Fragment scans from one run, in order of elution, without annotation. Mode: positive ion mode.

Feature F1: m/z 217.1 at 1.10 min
strong (>30%): 217.1
medium (5-30%): 214.9 83.4 108.3 147.0 170.9 65.1 157.0 187.0 70.2 145.5 65.6 138.9 158.0 185.4 149.0 118.9 116.0

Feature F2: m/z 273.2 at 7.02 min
strong (>30%): 273.2 271.2
medium (5-30%): 145.1 51.6 134.8 217.9 72.0 159.0 211.9 254.2 271.0 137.7 168.9 125.1 221.0 267.0 93.9 129.0

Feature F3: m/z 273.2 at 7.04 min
strong (>30%): 273.2
medium (5-30%): 271.2 102.1 159.0 219.4 272.8 229.8 228.1 255.1 67.8 160.0 183.0 211.5 213.4 121.3 144.2 186.1 173.1

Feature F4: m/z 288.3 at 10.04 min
strong (>30%): 288.3
medium (5-30%): 201.1 87.5 102.3 196.1 192.5 226.2 143.0 141.9 237.1 216.8 235.0 150.2 227.9 261.7 142.5 239.9 189.1

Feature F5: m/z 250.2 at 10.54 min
strong (>30%): 250.2
medium (5-30%): 185.9 226.6 225.4 149.9 197.0 105.4 140.0 161.9 162.9 208.9 204.9 242.7 250.1 135.1 158.1 167.9

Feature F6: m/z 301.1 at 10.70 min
strong (>30%): 301.1
medium (5-30%): 299.1
weak (<5%): 283.2 219.7 276.0 252.9 247.8 296.1 301.0 265.2 293.3 194.9 209.9 267.4 276.1 261.9 255.0 109.8

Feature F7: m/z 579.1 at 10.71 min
strong (>30%): 301.1
medium (5-30%): 302.1 319.1 507.9 518.7 197.9 295.4 301.2 319.0 577.3 345.8
weak (<5%): 280.6 301.0 66.2 283.8 504.1 133.8 304.2

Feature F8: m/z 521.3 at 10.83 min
strong (>30%): 189.1 355.2 521.3
medium (5-30%): 190.1 356.2 334.6 56.8 215.7 213.1 254.3 166.1 358.2 414.3
weak (<5%): 135.3 218.3 387.0 93.0 223.0

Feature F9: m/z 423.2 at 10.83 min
strong (>30%): 189.1 360.2 355.2 383.2 378.2
medium (5-30%): 257.1 342.1 423.2 384.2 235.1 190.1 361.1 296.1 381.2 343.2 401.2 258.1 402.2

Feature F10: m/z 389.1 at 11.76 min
strong (>30%): 389.2
medium (5-30%): 329.3 227.4 389.3 147.5 389.2 352.2 369.1 325.4 335.3 341.9 102.5 233.8 387.1 371.2 387.3 258.6 86.5

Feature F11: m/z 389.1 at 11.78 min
strong (>30%): 389.2
medium (5-30%): 275.9 387.2 149.0 150.0 310.2 347.9 285.2 332.6 241.9 329.2 368.9 285.8 377.2 387.3 389.3 123.1 198.9

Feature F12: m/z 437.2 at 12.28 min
strong (>30%): 437.2
medium (5-30%): 391.1 303.1 228.0 319.2 228.0 393.3 332.2 397.0 436.9 274.3 421.4 437.0 210.4 384.3 437.3 309.9 421.5

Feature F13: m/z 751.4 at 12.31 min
strong (>30%): 337.2 437.2
medium (5-30%): 338.2 438.2 238.0 440.2 692.7 196.7 197.4 254.1 57.1 451.2 303.0 589.7 644.6 147.0 201.1 116.0

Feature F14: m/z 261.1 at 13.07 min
strong (>30%): 261.1
medium (5-30%): 225.0 87.7 113.1 194.9 234.0 134.1 129.3 165.2 179.4 63.9 119.3 145.9 218.0

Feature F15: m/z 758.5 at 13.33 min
strong (>30%): 184.1 758.6
medium (5-30%): 185.1 191.0 55.7 676.2 90.6 129.0 518.2 103.0 418.9 602.1 756.5 371.1 556.9 680.2 288.8 575.5

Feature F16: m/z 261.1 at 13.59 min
strong (>30%): 261.1
medium (5-30%): 143.7 233.5 170.6 221.2 202.9 261.1 63.3 117.5 116.9 261.0 55.3 81.3 183.0 225.9 64.4 121.3 126.2

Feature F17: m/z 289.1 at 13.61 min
strong (>30%): 289.2
medium (5-30%): 233.1 234.1 177.0
weak (<5%): 124.3 95.9 177.4 230.6 289.0 289.3 123.2 174.8 228.2 289.0 251.1 273.2 49.2 66.2

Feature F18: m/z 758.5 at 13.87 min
strong (>30%): 184.1 758.6
medium (5-30%): 104.1 185.1 132.5 57.2 124.8 641.3 735.0 758.5 351.1 465.8 347.1 533.8 106.2 325.2 114.8 134.2

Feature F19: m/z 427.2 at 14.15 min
strong (>30%): 427.2
medium (5-30%): 362.3 86.5 199.9 295.2 130.7 325.2 332.7 391.0 409.3 381.8 425.2 425.3 97.1 388.2 380.8 414.8 297.1

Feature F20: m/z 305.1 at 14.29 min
strong (>30%): 305.2
medium (5-30%): 305.2 303.2 77.0 277.8 253.0 149.0 165.1 154.1 223.0 296.7 113.4 199.5 233.0 247.1 294.6 267.2 272.2

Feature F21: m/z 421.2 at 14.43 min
strong (>30%): 421.2
medium (5-30%): 147.0 303.6 130.0 421.0 275.2 258.9 419.3 420.9 175.0 421.1 218.9 187.3 361.3 370.3 277.9 321.1 134.9

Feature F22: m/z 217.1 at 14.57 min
strong (>30%): 217.1
medium (5-30%): 217.0 62.1 134.1 212.2 133.1 176.6 189.3 114.6 86.8 105.1 137.1 85.7 176.0 200.8 171.2 193.4 190.1

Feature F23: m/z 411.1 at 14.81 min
strong (>30%): 411.1
medium (5-30%): 409.2 411.2 408.3 190.9 231.0 355.3 119.1 235.1 289.3 350.8 399.8 328.7 308.2 148.3 294.5 341.0 387.8

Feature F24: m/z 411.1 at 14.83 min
strong (>30%): 411.1
medium (5-30%): 340.8 230.9 98.1 393.9 359.7 363.3 382.3 409.4 184.9 191.3 67.2 384.5
weak (<5%): 385.4 361.9 301.1 364.9 411.2

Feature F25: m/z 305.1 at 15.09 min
strong (>30%): 305.2
medium (5-30%): 149.0 123.1 238.9 149.0 52.5 305.2 148.5 199.0 275.1 305.1
weak (<5%): 105.6 287.4 129.1 131.5 194.9 167.0 263.9

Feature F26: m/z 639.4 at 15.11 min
strong (>30%): 639.4
medium (5-30%): 282.9 301.1 336.2 342.8 297.2 426.1 156.1 432.9 291.9 487.3 514.3 141.6 637.5 227.0 342.8 421.9 482.8

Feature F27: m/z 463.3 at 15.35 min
strong (>30%): 463.3
medium (5-30%): 460.2 440.9 156.1 262.1 282.1 461.3 199.1 186.1 366.8 124.1 408.3 358.8 390.2 303.8 397.1 241.1 336.0

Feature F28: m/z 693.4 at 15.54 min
strong (>30%): 693.5
medium (5-30%): 551.5 227.0 505.8 72.5 468.3 80.4 691.5 159.0 245.2 539.4 618.6 67.2 597.5 330.9 374.1 401.3 605.1

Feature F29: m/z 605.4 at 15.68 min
strong (>30%): 605.4
medium (5-30%): 404.9 568.0 119.1 91.6 173.1 375.2 95.8 498.9 174.1 267.1 357.0 603.3
weak (<5%): 77.8 134.0 227.0 468.8 518.3

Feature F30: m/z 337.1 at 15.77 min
strong (>30%): 337.2
medium (5-30%): 337.3
weak (<5%): 226.5 149.1 178.2 208.1 296.4 298.2 321.3 88.5 198.9 119.5 270.3 271.0 313.7 335.2 107.1 76.2

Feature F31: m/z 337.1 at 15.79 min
strong (>30%): 337.2
medium (5-30%): 337.1 221.9 245.0 153.1 289.4 337.0 312.0 72.2 335.2 178.8 200.9 308.2 334.3 337.3 148.7 251.7 167.0

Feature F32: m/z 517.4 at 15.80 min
strong (>30%): 517.4
medium (5-30%): 499.5 507.2 515.2 304.9 213.1 227.0 509.4 492.0 515.7 104.1 405.2
weak (<5%): 264.9 517.0 233.1 426.9 472.9 515.3

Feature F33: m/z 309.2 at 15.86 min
strong (>30%): 309.2
medium (5-30%): 309.1 307.3 221.1 129.2 81.9 309.5 177.1 258.4 51.6 157.4 239.2 93.1 111.0 283.9 55.1 224.6 181.9

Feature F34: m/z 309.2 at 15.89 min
strong (>30%): 309.2
weak (<5%): 307.2 309.1 252.1 201.1 254.2 149.0 280.7 111.1 194.9 221.1 253.2 174.2 179.4 222.1 170.4 266.3 288.3

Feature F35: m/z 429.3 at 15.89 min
strong (>30%): 429.3
medium (5-30%): 227.0 121.1 309.1 113.8 427.4 157.3 426.2 111.1 208.4 293.0 391.4 371.3 197.0 280.4 202.9 157.0 171.1

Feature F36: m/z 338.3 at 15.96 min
strong (>30%): 338.3 338.1 296.9 237.0 77.3 263.8 239.2 303.3 312.9 61.6 111.1 233.2 212.2 292.6 327.0
medium (5-30%): 256.8 323.1 315.5

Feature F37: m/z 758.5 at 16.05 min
strong (>30%): 184.1 758.6
medium (5-30%): 185.1 186.1
weak (<5%): 227.0 575.5 183.5 239.8 92.5 53.7 74.8 146.0 129.2 103.9 127.0 143.5 46.8 91.0

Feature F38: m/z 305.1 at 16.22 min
strong (>30%): 305.2
medium (5-30%): 303.1 305.3 282.1 74.5 275.2 264.9 299.7 263.8 299.9 305.1 96.4 192.5 245.1 220.1 201.1
weak (<5%): 269.1 302.9

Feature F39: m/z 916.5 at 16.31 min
strong (>30%): 304.0 833.8 853.5 728.2 227.0 658.0 721.5 780.6 459.2 703.9 302.2 309.2 526.9 790.0 737.5 763.0 252.9 323.1

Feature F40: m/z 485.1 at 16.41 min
strong (>30%): 485.1
medium (5-30%): 482.3 152.0 482.4 267.3 485.2
weak (<5%): 485.0 485.4 383.3 400.9 484.8 482.8 485.2 471.4 356.4 415.6 484.9 265.9

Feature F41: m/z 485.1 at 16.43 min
strong (>30%): 485.1
medium (5-30%): 482.3
weak (<5%): 133.1 298.2 483.4 430.9 289.7 424.5 439.9 107.2 149.0 237.4 482.8 191.1 281.2 465.3 473.1 373.8

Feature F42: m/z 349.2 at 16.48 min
strong (>30%): 349.2
medium (5-30%): 347.2 140.7 251.1 61.7 123.0 175.1 320.9 206.1 179.1 236.9 304.2 108.9 279.9 309.2 242.9 331.3 349.1

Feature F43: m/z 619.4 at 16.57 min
strong (>30%): 619.4
medium (5-30%): 226.9 283.2 617.5 166.3 599.4 271.0 586.4 339.3 469.9 616.5 184.9 619.5 159.0 397.5 434.9 281.9 619.8

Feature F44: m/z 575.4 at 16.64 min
strong (>30%): 575.4
medium (5-30%): 561.5 361.3 421.5 187.6 572.4 327.9 201.0 163.6 433.4 439.2 503.8 375.9 457.9 573.4 301.0 173.1 291.2

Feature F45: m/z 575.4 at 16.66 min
strong (>30%): 575.4
medium (5-30%): 575.3 93.5 144.9
weak (<5%): 413.3 441.0 511.3 441.3 559.4 307.7 491.2 575.5 347.8 94.8 343.0 514.5 569.0 182.8

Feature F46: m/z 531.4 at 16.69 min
strong (>30%): 531.4
medium (5-30%): 188.1 457.6 117.1 453.9 488.3 255.2 493.4 392.0 389.3 436.3 458.3 485.0 529.1 483.4 444.6 463.8 515.5

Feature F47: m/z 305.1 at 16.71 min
strong (>30%): 305.2
weak (<5%): 266.2 169.0 259.1 187.8 151.1 264.1 125.6 294.6 263.9 285.4 247.2 305.2 100.1 149.0 293.3 132.7 300.6

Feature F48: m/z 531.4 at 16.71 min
strong (>30%): 531.4
medium (5-30%): 336.2 337.1 507.7 531.3 224.6 447.0 529.3 233.2 403.3 218.2
weak (<5%): 249.2 466.1 529.1 323.7 531.1 259.9 515.5

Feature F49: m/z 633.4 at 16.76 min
strong (>30%): 633.4
medium (5-30%): 362.9 159.0 550.6 495.9 631.4 633.3 227.0 498.9 437.6 321.2 633.5 45.6 432.2 112.4 452.8 577.3 630.5

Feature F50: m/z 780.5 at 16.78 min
strong (>30%): 780.5 147.0
medium (5-30%): 575.5 227.0 101.6 58.9 121.1 780.2 721.5 598.5 439.2 151.1 307.2 577.5 366.1 597.5 111.1 164.6

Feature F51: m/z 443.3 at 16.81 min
strong (>30%): 443.3
medium (5-30%): 441.3 438.7 443.2 91.0 211.5 254.5 376.3 440.6 274.1 59.0 149.2 275.9 308.9 443.0 255.5 335.1 441.2

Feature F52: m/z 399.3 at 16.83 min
strong (>30%): 399.3
medium (5-30%): 104.9 399.2 397.3 397.7 130.0 397.3 116.1 71.2 147.0 383.3 333.8 330.2 329.1 395.1 399.0

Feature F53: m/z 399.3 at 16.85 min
strong (>30%): 399.3
medium (5-30%): 178.3 379.3 109.1 172.5 381.3 302.5 399.1 113.2 333.5 379.3 303.1 182.9 322.0 301.1 122.6 240.7 257.0

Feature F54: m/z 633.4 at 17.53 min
strong (>30%): 633.5
medium (5-30%): 159.0 362.9 227.0 299.3 70.6 205.6 633.6 630.5 218.9 138.5 413.3 500.9 213.2 302.1 156.9 201.1 311.7

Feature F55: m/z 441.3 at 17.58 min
strong (>30%): 441.3
medium (5-30%): 226.9 358.4 191.6 439.8 217.5 421.4 165.1 388.2 441.2 423.4 282.8 354.9 359.4 201.1 401.3 209.0 407.2

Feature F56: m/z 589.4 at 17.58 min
strong (>30%): 589.4
medium (5-30%): 173.1 174.1 530.8 554.9 506.8 587.4 428.8 480.6 556.9 326.9 167.0 252.0 209.0 586.7 132.4 349.3 377.0

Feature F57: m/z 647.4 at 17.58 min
strong (>30%): 647.4
medium (5-30%): 226.9 485.4 627.5 159.1 187.3 394.9 565.0 131.1 238.9 425.2 587.0 645.8 647.4 130.0 229.1 601.4 630.5

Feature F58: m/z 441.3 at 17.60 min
strong (>30%): 441.3
medium (5-30%): 438.3 421.4 441.1 439.2 413.2 278.6 437.2 376.3 175.2 372.2 304.8 357.3 162.3 376.2 441.5 258.0 293.2

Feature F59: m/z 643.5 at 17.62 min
strong (>30%): 266.9 227.0 404.9 265.0 147.0 443.9 640.4 170.2 636.5 50.5 131.0 375.2 571.3 371.2 505.9 538.9 606.9 640.7

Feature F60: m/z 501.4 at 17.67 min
strong (>30%): 501.4
medium (5-30%): 227.0 441.3 184.9 501.3
weak (<5%): 159.0 499.4 444.0 482.0 253.2 194.1 258.1 230.9 470.1 131.1 303.7 382.3 201.1

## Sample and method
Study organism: Microbial and fungal isolates from lichen
Acquired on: maXis
Run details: material: agar culture extract
Data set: Lichen isolates
MassIVE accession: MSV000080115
